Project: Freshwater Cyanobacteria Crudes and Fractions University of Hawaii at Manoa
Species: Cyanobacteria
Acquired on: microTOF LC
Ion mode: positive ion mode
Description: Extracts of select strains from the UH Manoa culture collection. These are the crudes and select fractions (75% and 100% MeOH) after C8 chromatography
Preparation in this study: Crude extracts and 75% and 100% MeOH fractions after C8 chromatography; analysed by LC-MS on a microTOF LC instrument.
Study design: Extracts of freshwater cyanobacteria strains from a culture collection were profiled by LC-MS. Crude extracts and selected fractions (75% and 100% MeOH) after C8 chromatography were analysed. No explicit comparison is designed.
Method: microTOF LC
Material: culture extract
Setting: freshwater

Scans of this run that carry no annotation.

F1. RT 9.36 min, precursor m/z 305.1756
212.240;9  246.178;4  263.164;11  302.195;9  305.177;100

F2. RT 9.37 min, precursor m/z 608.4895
174.084;8  267.139;8  283.275;9  325.282;9  346.187;10  355.283;10  374.916;20  441.310;11  442.315;8  476.216;14  549.341;8  559.354;11  560.483;10  573.353;9  591.506;9  605.389;17  606.542;10  608.489;100

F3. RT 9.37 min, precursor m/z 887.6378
163.078;7  441.301;9  455.316;100  456.320;34  457.273;7  559.502;9  750.767;8  798.487;7  803.430;8  803.900;7  843.673;7  853.161;8  864.838;13  871.976;8  884.319;8  884.588;11  885.386;7  885.644;7

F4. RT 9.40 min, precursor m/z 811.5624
150.127;14  241.252;16  319.194;16  393.307;15  513.262;18  525.313;18  553.294;16  599.986;18  669.445;15  673.795;17  681.435;50  682.444;16  683.943;15  793.555;18  807.517;47  808.524;37  809.572;28  811.573;100

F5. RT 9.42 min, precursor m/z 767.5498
281.218;1  356.251;2  362.274;2  509.321;4  533.334;1  576.514;1  592.497;3  593.502;1  602.484;3  620.495;11  621.495;4  622.498;2  638.507;7  639.507;3  749.539;2  764.515;1  765.523;1  767.550;100

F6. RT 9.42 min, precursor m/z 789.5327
174.016;15  192.030;20  249.056;5  298.243;4  402.259;19  403.267;16  513.296;14  531.307;50  532.307;16  533.317;6  620.494;7  621.479;5  771.521;5  772.522;6  786.013;6  786.530;7  787.671;5  789.529;100

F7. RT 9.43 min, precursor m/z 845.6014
206.155;7  404.239;7  413.352;8  546.357;8  558.507;7  616.793;11  632.566;7  635.311;7  687.516;7  702.472;7  761.565;8  798.520;8  799.604;9  842.378;8  842.613;15  843.593;12  843.871;7  845.599;100

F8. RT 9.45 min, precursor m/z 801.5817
291.237;9  379.907;11  450.748;9  474.171;13  475.182;11  476.188;13  507.240;9  524.206;28  533.308;10  639.495;9  710.809;9  716.411;9  740.237;10  797.698;9  798.368;9  798.602;12  799.660;13  801.577;100

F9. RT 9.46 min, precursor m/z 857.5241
196.003;33  214.009;84  255.007;15  281.011;40  400.302;18  426.265;13  441.296;22  553.292;79  554.299;26  569.498;14  577.288;13  793.512;21  811.516;100  812.529;41  841.971;13  854.617;15  855.539;27  855.697;31

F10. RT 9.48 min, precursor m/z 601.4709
177.093;37  178.095;6  179.105;7  193.124;41  194.127;10  209.158;6  223.131;8  265.185;6  295.192;46  311.224;11  337.239;69  338.241;11  367.250;16  409.294;7  455.338;100  456.340;26  457.338;7  497.383;10

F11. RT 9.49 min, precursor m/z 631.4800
177.093;71  193.124;74  223.136;13  265.183;55  266.184;23  295.192;100  311.224;28  337.237;96  338.237;29  367.251;28  383.280;47  384.285;10  409.298;13  455.339;73  456.335;25  497.386;14  628.504;14  629.527;15

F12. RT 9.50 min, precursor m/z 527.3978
150.141;42  250.063;52  283.028;45  298.263;31  305.172;40  345.120;40  419.269;27  438.209;44  456.314;35  463.340;31  464.342;29  483.346;56  483.996;27  524.323;42  524.454;42  525.432;40  525.827;32  527.401;100

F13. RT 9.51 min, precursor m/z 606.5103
167.066;3  173.076;3  177.091;3  247.249;3  272.164;3  296.186;3  315.130;5  321.213;4  433.286;3  463.298;3  480.329;3  498.406;3  558.402;4  558.522;3  600.720;4  603.500;5  604.433;9  606.513;100

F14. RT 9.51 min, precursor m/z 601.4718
177.094;12  179.056;12  193.124;34  209.152;17  252.237;15  285.274;12  295.191;40  296.208;13  316.259;12  337.243;62  367.247;18  455.334;100  456.337;21  457.335;18  497.392;25  498.386;12  598.525;11  599.539;15

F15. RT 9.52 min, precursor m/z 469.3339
158.968;70  193.088;82  237.180;100  245.188;70  279.895;82  298.109;67  316.160;52  341.094;58  385.268;67  409.189;55  413.235;88  447.061;52  466.294;82  467.383;55

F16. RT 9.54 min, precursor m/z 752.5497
362.266;9  469.314;10  586.493;7  602.468;8  620.495;24  625.133;8  663.516;9  664.525;7  673.531;9  689.473;12  722.944;9  735.517;12  736.525;8  737.512;10  741.643;7  749.535;15  750.534;9  752.554;100

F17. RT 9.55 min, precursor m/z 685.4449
206.173;10  227.118;13  239.128;12  543.232;13  580.427;12  581.410;13  615.527;12  620.508;21  621.504;14  623.556;10  644.405;11  647.499;19  669.467;16  681.462;15  682.533;28  683.448;18  683.588;13  685.444;100

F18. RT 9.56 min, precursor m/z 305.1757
89.912;8  156.088;10  212.240;7  242.968;3  259.146;10  282.010;3  303.182;3  305.176;100

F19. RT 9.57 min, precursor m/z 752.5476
327.078;6  362.271;11  477.292;6  604.502;7  605.498;6  620.492;10  622.509;7  638.519;7  663.524;8  664.530;13  665.531;6  717.453;6  735.516;17  749.515;7  750.261;6  750.535;7  751.047;6  752.553;100

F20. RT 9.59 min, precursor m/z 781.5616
337.231;3  509.317;4  606.509;3  607.507;3  634.517;5  635.519;4  652.509;7  654.493;3  674.502;5  711.659;3  728.130;4  765.546;3  768.017;4  768.601;4  778.513;4  779.279;4  779.614;4  781.565;100

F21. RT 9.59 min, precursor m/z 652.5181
222.074;3  243.117;3  315.162;4  353.252;3  375.223;4  382.334;4  413.313;4  415.343;3  417.418;3  424.218;4  448.315;4  497.325;3  508.375;5  519.313;3  649.403;7  649.518;8  650.485;4  652.515;100

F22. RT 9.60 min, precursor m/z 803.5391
192.025;52  308.231;16  402.261;45  419.204;15  448.288;22  474.174;87  506.199;20  513.307;17  524.204;72  525.207;26  531.311;75  674.513;15  738.764;18  775.491;15  790.742;15  799.529;17  801.596;25  803.541;100

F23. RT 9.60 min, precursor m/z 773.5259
185.111;14  255.109;14  386.254;26  444.288;18  489.251;17  497.297;22  515.309;61  516.303;50  517.300;16  577.522;38  578.522;18  599.521;32  699.494;14  768.544;31  769.577;43  770.541;18  770.857;23  771.521;100

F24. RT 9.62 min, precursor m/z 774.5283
177.023;44  190.058;16  192.023;18  195.006;48  286.233;17  386.273;23  475.312;17  515.307;55  516.313;37  577.522;42  599.502;36  687.542;16  731.488;20  755.528;24  756.279;17  771.536;88  772.550;38  774.523;100

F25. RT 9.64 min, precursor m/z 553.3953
263.210;6  298.362;3  299.365;2  312.168;2  313.185;100  314.190;15  315.182;6  316.192;3  385.206;2  432.981;2  488.015;3  505.375;2  536.522;2  550.638;13  551.255;2  551.397;2  551.628;10  553.394;90

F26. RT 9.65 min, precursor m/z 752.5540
179.116;6  405.321;5  474.187;4  495.277;4  595.404;4  603.488;4  604.510;6  605.495;6  620.487;7  622.521;6  623.534;5  663.536;5  701.459;4  711.383;4  735.505;7  749.912;5  750.547;6  752.551;100

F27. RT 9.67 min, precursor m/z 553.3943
263.216;7  264.230;4  273.143;4  280.271;9  296.164;4  305.184;4  313.186;98  314.187;21  315.187;10  315.957;5  329.191;7  337.138;9  442.302;5  527.422;6  550.633;45  551.356;4  551.633;29  553.395;100

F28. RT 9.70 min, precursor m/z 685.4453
360.275;10  365.182;9  391.171;10  404.201;14  417.249;9  427.254;9  493.056;8  497.396;9  499.346;9  550.492;12  551.479;17  609.942;11  615.369;9  648.359;9  667.506;15  681.545;13  683.537;40  685.450;100

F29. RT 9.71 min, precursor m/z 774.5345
194.997;38  255.160;21  372.735;21  444.382;21  516.314;64  517.291;22  577.518;38  578.522;29  599.515;51  683.777;21  704.501;21  725.534;21  751.117;24  771.523;100  771.677;34  771.997;24  772.536;39  774.542;79

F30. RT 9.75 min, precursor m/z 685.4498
233.250;17  273.132;16  321.145;15  345.251;15  377.079;17  384.255;16  528.403;21  581.456;14  625.579;26  629.539;16  637.465;15  655.488;15  660.557;21  669.480;15  682.523;28  682.684;25  683.526;57  685.448;100

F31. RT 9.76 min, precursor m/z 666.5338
253.208;6  327.308;10  374.090;7  391.361;8  436.316;7  441.291;8  536.094;7  559.517;6  561.404;8  576.471;7  589.446;6  601.376;6  623.572;8  629.763;8  663.439;30  663.956;9  664.495;17  666.536;100

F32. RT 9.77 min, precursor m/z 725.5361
178.094;17  213.169;13  305.172;15  337.231;14  412.277;13  424.402;14  450.315;15  553.352;18  588.858;13  593.477;16  621.504;13  667.852;15  683.477;14  685.445;100  686.446;65  687.461;17  722.491;16  725.538;93

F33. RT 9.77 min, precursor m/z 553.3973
162.062;14  238.261;15  270.966;18  272.069;12  298.346;14  313.187;31  337.146;25  338.157;16  382.321;14  462.366;15  469.300;12  505.347;14  506.350;13  549.520;16  550.267;14  550.638;100  551.355;24  551.643;77

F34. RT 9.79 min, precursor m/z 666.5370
170.162;8  303.871;9  335.209;6  340.070;11  352.250;7  383.259;6  385.281;8  401.246;6  461.133;6  495.280;6  511.830;7  557.438;10  626.440;6  639.479;7  646.494;6  663.425;6  664.422;14  666.532;100

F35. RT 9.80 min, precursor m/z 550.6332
269.112;10  296.351;6  301.155;7  337.243;6  389.220;8  407.154;8  414.233;7  422.827;6  426.808;7  466.239;7  470.986;6  487.399;8  491.415;7  513.432;7  524.819;9  547.414;8  548.346;8  550.634;100

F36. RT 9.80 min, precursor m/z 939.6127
257.159;10  281.133;12  391.247;11  431.920;14  460.353;10  479.310;9  497.325;13  623.238;11  642.281;9  643.244;16  660.267;13  695.444;14  767.505;13  895.684;10  917.275;11  936.215;17  937.561;26  939.618;100

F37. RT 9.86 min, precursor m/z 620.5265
212.983;7  243.952;6  245.948;7  269.949;5  290.944;6  291.934;5  311.305;6  333.973;6  413.983;10  476.005;10  477.992;8  515.322;9  533.397;6  540.009;13  558.004;8  617.461;14  618.487;9  620.534;100

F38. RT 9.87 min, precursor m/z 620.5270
309.946;4  333.950;5  334.195;4  353.939;4  393.988;6  407.875;4  414.194;5  418.356;4  515.312;5  541.050;7  555.423;4  558.030;4  583.857;4  600.470;4  617.482;5  617.918;6  618.453;8  620.528;100

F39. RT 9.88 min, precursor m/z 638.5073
209.066;11  271.050;14  283.136;15  283.275;19  329.260;12  356.255;40  358.233;13  376.238;13  469.369;16  469.549;22  573.552;16  600.563;11  618.457;10  634.507;10  635.414;11  636.371;14  636.523;55  638.504;100

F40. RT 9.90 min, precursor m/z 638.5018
177.100;11  276.185;13  310.248;18  311.317;11  329.249;10  349.170;9  356.236;20  394.254;10  496.856;12  536.921;10  559.005;11  589.363;10  602.486;14  620.530;13  624.495;13  635.439;20  636.523;54  638.496;100

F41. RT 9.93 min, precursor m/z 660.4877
344.271;36  345.253;44  352.194;27  384.242;17  402.260;100  426.266;54  427.274;22  435.079;21  493.806;17  580.488;14  598.472;15  624.470;20  642.476;15  643.479;15  656.419;15  657.536;25  658.086;22  660.485;54

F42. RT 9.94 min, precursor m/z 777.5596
177.032;42  252.306;25  311.272;19  498.287;21  516.304;67  532.470;20  538.399;19  579.552;20  634.508;24  642.512;23  663.838;21  691.399;24  763.555;23  773.507;30  774.538;61  775.517;22  775.704;33  777.548;100

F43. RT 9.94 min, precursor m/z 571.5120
233.045;17  265.091;9  284.306;10  296.252;8  305.173;9  434.348;9  459.396;12  461.393;10  485.357;18  501.371;17  504.273;13  508.346;9  536.581;10  536.803;11  568.479;12  568.581;9  569.531;12  571.513;100

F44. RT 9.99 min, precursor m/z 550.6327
179.996;13  247.921;16  277.193;18  280.279;13  298.373;15  308.321;13  362.202;15  395.242;18  416.377;11  427.217;18  447.236;11  454.436;15  493.395;10  523.024;11  532.396;14  547.344;13  548.310;14  550.628;100

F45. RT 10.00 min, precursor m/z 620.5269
243.146;20  248.916;32  285.953;20  287.994;23  292.926;27  306.176;23  331.961;27  340.211;27  353.340;20  412.031;21  524.731;20  537.320;23  540.013;34  541.021;29  558.673;22  617.434;39  618.607;22  620.519;100

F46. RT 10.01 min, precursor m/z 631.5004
171.103;10  263.164;12  295.200;12  314.282;10  357.220;10  418.995;10  442.677;10  452.979;10  463.230;14  564.499;18  566.490;10  589.492;14  601.564;16  611.375;14  627.525;12  628.509;13  629.507;13  631.501;100

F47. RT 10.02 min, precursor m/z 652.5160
235.201;12  265.018;14  295.211;18  330.186;19  346.863;16  352.238;18  359.127;20  367.254;10  370.265;12  511.254;12  547.400;14  574.529;22  597.396;16  625.930;17  649.514;15  650.422;22  650.650;11  652.510;100

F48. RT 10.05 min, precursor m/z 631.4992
277.203;11  312.251;13  319.225;21  335.197;18  349.265;15  415.311;10  439.384;18  455.307;11  463.161;11  476.856;11  522.296;11  585.413;14  586.540;12  624.145;16  627.877;13  628.420;11  629.542;36  631.493;100

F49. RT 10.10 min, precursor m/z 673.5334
177.092;44  193.122;60  265.184;61  337.237;100  338.236;46  345.262;20  353.270;30  384.249;20  402.264;63  425.322;73  426.271;39  497.385;68  498.386;29  576.471;19  656.487;17  670.459;41  670.572;17  671.594;17

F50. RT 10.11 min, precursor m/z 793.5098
198.981;41  327.232;11  385.256;7  398.225;7  402.250;8  437.206;10  442.238;7  455.293;7  459.284;9  489.274;9  511.245;7  641.915;8  683.710;8  751.746;10  766.517;8  790.760;10  791.518;12  793.503;100

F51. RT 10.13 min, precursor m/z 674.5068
193.122;74  337.236;45  344.253;33  384.247;66  402.259;86  403.279;43  425.335;32  426.263;100  444.275;58  445.283;35  501.471;22  569.559;21  584.874;23  639.501;34  670.952;24  671.566;26  672.605;26  674.506;84

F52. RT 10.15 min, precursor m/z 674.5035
213.123;29  235.201;22  344.265;61  384.257;39  385.256;20  402.265;100  403.278;29  416.299;19  426.265;95  427.278;27  508.274;26  590.561;20  594.486;35  620.488;32  638.469;29  656.502;55  657.491;46  674.498;96

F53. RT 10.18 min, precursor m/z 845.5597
378.207;14  449.244;25  523.294;25  537.267;14  538.266;15  539.260;21  549.271;27  566.268;18  567.264;89  568.254;20  602.518;16  683.443;15  775.535;17  777.550;100  778.556;57  779.583;17  841.708;19  845.567;73

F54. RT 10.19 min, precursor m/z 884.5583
293.210;11  524.892;11  648.197;15  684.410;13  723.476;15  753.565;11  764.101;15  769.502;12  770.723;11  772.175;16  775.532;14  777.561;100  778.563;22  779.561;12  780.571;14  881.536;20  882.578;16  882.790;27

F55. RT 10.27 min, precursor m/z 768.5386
195.006;77  337.138;41  577.523;100  592.474;37  599.517;86  631.268;38  638.496;48  658.501;39  660.475;35  726.118;38  730.040;39  752.508;63  755.368;52  765.317;41  765.510;57  766.340;39  766.571;54  768.534;85

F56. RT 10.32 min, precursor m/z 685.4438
266.098;2  403.266;3  468.969;2  472.953;3  478.361;2  510.058;5  513.967;4  521.087;2  523.433;4  576.288;3  579.506;4  597.505;2  615.259;3  671.514;3  682.508;4  682.794;9  683.460;10  685.440;100

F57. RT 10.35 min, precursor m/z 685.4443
237.111;1  313.051;1  331.183;1  413.183;1  413.326;1  429.156;1  472.149;1  578.509;2  580.504;2  599.533;2  609.422;1  647.451;1  652.505;1  669.467;1  681.718;1  683.398;1  683.579;3  685.443;100

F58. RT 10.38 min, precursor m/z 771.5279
195.006;18  240.253;11  403.228;13  511.830;12  516.296;11  577.536;49  578.538;12  599.510;26  600.517;14  661.508;13  767.568;20  767.740;11  767.859;26  768.545;50  768.919;10  769.078;11  769.563;23  771.528;100

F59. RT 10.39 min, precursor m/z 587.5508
181.126;100  240.905;67  282.299;61  305.161;83  322.883;61  337.138;50  369.076;78  373.153;97  421.806;58  477.274;61  529.370;69  532.426;53  583.348;89  583.487;56  583.857;83  584.473;61  584.627;53  585.418;64

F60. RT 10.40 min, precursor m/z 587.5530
228.099;11  284.284;8  331.195;8  343.984;9  369.125;9  397.056;9  462.325;10  476.272;12  499.332;10  506.910;8  531.352;7  539.435;7  544.406;7  554.027;7  571.432;13  584.519;10  585.469;14  587.549;100
